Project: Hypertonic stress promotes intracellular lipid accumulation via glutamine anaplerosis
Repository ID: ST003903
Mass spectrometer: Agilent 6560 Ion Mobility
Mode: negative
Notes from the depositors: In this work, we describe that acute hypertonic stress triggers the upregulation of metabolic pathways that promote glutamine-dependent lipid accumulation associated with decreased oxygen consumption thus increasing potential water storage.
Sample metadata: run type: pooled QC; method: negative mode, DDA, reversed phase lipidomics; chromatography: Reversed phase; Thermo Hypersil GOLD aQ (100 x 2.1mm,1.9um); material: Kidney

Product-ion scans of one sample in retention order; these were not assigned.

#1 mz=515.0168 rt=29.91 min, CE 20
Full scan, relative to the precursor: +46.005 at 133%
111.0064   32
111.0215   8
212.9965   32
229.1419   22
284.9984   36
304.9987   100
316.9885   58
320.9712   9
322.9933   45
327.1799   19
330.0107   18
331.0148   60
345.3893   15
351.0243   33
353.0023   11
356.7671   8
383.1931   16
390.9554   36
394.9618   10
411.0050   35
454.9699   42
484.0351   11

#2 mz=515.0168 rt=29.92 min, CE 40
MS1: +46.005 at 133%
104.9898   26
136.8904   17
146.9857   46
170.9868   86
182.9859   58
200.9923   49
230.9870   87
240.9836   100
244.9848   49
253.9239   24
268.9850   16
284.9869   30
304.9769   64
308.9959   51
327.9918   12
330.9627   30
334.9877   41
339.0186   12
339.2570   18
348.9959   64
350.9920   26
387.9908   12

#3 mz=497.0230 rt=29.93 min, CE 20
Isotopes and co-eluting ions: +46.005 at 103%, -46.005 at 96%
165.1347   44
210.9816   77
237.0137   68
251.1402   15
253.0132   100
268.0046   48
283.9861   60
284.9968   54
300.9886   66
302.9885   60
321.0040   53
334.9725   58
339.0072   35
352.9813   47
356.9807   55
368.9933   52
371.0180   54
373.0119   75
399.0055   57
412.9810   60
436.9866   40
486.9922   35

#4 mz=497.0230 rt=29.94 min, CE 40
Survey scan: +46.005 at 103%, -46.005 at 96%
113.0023   100
163.0150   55
182.9850   12
209.0013   38
213.0921   11
216.9877   76
236.1148   10
247.0033   61
253.3038   10
257.0414   7
264.9962   18
268.9799   41
270.2931   50
302.9807   58
305.9964   79
312.9871   62
318.0097   26
336.3180   14
377.3164   18
401.6779   8
444.9920   46
476.3177   9

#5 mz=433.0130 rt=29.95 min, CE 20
158.1070   8
161.0027   100
178.7908   11
183.0839   13
248.9974   60
250.0991   9
256.9913   13
270.9998   34
300.0105   10
304.9814   61
312.9807   89
317.0282   11
321.7503   13
328.9778   86
329.0248   36
352.9749   24
352.9945   7
369.1795   9
372.9927   62
373.0311   9
387.1965   26
387.3883   9

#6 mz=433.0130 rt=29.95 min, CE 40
105.8643   7
109.0646   100
159.0264   8
167.8680   6
178.9915   16
197.0048   6
204.8999   11
216.9879   80
237.1542   11
240.9906   28
248.9965   39
253.7854   9
259.9875   26
275.9714   20
278.9986   79
292.9782   70
293.0041   14
313.0112   56
313.3063   13
326.9875   75
327.0248   8
399.8939   12

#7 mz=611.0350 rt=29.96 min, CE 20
112.9846   100
178.9926   28
180.1030   52
204.9840   33
204.9973   34
256.9919   28
280.9853   33
299.0081   39
347.0002   60
358.9911   41
367.0152   44
386.9869   43
405.0081   30
406.9923   46
427.0025   76
427.0288   56
447.0052   42
466.9847   55
467.0065   47
511.0040   40
551.0560   31
579.3284   59

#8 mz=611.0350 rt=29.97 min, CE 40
164.9964   93
165.0155   71
199.0029   57
204.9889   58
230.9921   66
250.1779   49
254.9797   66
327.0001   52
328.0068   45
328.9885   82
342.9820   72
346.2335   68
364.9997   68
368.9662   73
370.9755   52
376.9838   56
386.9725   96
388.9990   60
396.0105   68
466.9724   88
491.0143   44
507.9986   100

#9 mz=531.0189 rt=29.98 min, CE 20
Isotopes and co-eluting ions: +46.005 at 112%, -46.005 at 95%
124.0165   22
140.9930   36
144.9918   86
164.9944   37
189.8876   34
209.0030   35
288.9735   32
292.9808   23
299.7296   17
303.9738   44
341.0006   20
342.9817   43
345.0452   38
346.9908   73
363.0110   45
368.9756   57
386.9953   17
401.0050   100
402.9916   49
407.0030   27
450.9614   52
473.2722   19

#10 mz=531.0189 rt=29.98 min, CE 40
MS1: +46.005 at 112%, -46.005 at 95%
124.0156   60
180.1835   18
198.9791   85
209.0052   31
216.9837   64
229.0313   64
231.0058   100
233.2061   57
242.9808   45
258.9849   21
290.9797   42
292.9781   56
293.9852   42
302.0563   85
310.9854   56
346.9762   48
350.9725   19
362.9789   37
366.9773   34
384.0364   38
384.9633   23
406.9622   49

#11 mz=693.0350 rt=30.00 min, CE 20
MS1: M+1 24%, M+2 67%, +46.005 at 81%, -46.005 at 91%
180.9871   24
202.9920   32
241.0112   47
251.0504   61
289.0067   30
290.9851   25
345.9824   37
363.0100   61
378.9888   43
402.0188   24
419.0088   29
424.9886   53
430.9504   40
442.9929   100
448.2092   25
453.0356   24
463.0126   33
478.9937   37
491.0120   32
513.0090   31
516.9001   64
529.0512   45

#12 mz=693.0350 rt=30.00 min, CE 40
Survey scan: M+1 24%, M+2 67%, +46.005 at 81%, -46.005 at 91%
154.9764   100
174.9945   70
182.9860   79
222.9955   68
231.2310   40
236.9796   32
266.0274   44
280.9986   43
304.9989   60
324.0189   38
343.9863   53
370.0113   50
373.0071   36
390.9968   43
396.9807   43
422.9770   40
428.9769   57
439.0034   70
440.9732   41
454.9759   60
509.0023   54
513.9806   69
